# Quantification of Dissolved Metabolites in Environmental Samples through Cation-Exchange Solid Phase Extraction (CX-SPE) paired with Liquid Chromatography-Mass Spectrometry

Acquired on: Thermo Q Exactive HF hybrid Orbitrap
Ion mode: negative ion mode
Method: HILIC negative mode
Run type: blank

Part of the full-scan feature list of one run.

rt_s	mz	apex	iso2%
254	140.046	1.2e5	-
254	98.035	1.1e5	-
254	127.050	1.1e5	-
254	210.078	1.1e5	-
254	164.082	1.1e5	-
254	152.046	1.0e5	-
254	139.051	1.0e5	-
254	138.030	9.8e4	-
254	76.987	9.8e4	-
254	179.057	9.6e4	-
254	94.040	9.5e4	-
254	84.027	9.2e4	-
254	147.030	8.8e4	-
254	188.057	8.7e4	-
254	199.073	8.7e4	-
254	187.073	7.5e4	-
254	112.039	7.4e4	-
254	117.020	6.6e4	-
254	205.073	6.4e4	-
254	199.062	5.6e4	-
254	154.061	5.5e4	-
254	231.100	5.3e4	-
254	229.084	5.3e4	-
254	115.050	5.1e4	-
254	176.094	5.1e4	-
254	151.051	5.1e4	-
254	126.030	5.1e4	-
254	192.089	4.8e4	-
254	126.066	4.4e4	-
254	177.041	4.3e4	-
254	137.071	4.3e4	-
254	197.083	4.2e4	-
254	125.071	4.1e4	-
254	149.071	3.9e4	-
254	131.061	3.9e4	-
254	135.019	3.5e4	-
254	252.101	3.5e4	-
254	164.057	3.4e4	-
255	177.078	2.6e5	-
255	173.083	2.1e5	-
